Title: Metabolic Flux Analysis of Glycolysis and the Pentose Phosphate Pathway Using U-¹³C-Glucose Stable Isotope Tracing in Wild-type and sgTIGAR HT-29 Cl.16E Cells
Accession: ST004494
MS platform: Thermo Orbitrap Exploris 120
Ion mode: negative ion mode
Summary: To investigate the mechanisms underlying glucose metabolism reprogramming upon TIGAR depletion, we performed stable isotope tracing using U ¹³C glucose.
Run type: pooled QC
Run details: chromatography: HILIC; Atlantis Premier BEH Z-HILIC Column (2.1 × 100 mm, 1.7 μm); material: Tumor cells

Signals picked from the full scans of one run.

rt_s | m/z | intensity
213 | 151.0261 | 2.2e5
213 | 217.0829 | 2.0e5
213 | 118.0227 | 1.7e5
213 | 217.0658 | 1.5e5
213 | 128.0103 | 1.4e5
213 | 172.9578 | 1.4e5
213 | 144.0667 | 1.2e5
213 | 199.9541 | 1.2e5
214 | 198.9543 | 8.9e5
214 | 257.9247 | 1.4e5
214 | 308.1159 | 1.3e5
214 | 125.9463 | 1.3e5
214 | 80.9652 | 7.0e5
214 | 78.9591 | 3.7e5
214 | 171.0774 | 2.2e5
215 | 135.0313 | 4.9e5
215 | 133.0268 | 2.1e5
215 | 170.0459 | 2.0e5
215 | 121.0295 | 2.0e5
215 | 277.9313 | 1.3e5
215 | 104.0353 | 1.0e6
215 | 276.9315 | 9.7e5
215 | 84.9907 | 9.3e5
215 | 84.0455 | 8.8e5
215 | 96.9221 | 7.3e5
215 | 72.0455 | 6.2e5
215 | 250.9760 | 3.8e5
215 | 142.9729 | 3.4e5
215 | 275.9352 | 2.6e5
215 | 264.0228 | 2.4e5
215 | 212.9792 | 1.7e5
215 | 322.1143 | 1.6e5
215 | 227.0740 | 1.6e5
215 | 114.9493 | 1.3e5
216 | 265.0192 | 9.8e5
216 | 318.0101 | 9.2e5
216 | 158.9391 | 7.0e5
216 | 176.8589 | 4.6e5
216 | 312.9082 | 3.6e5
216 | 275.0173 | 3.4e5
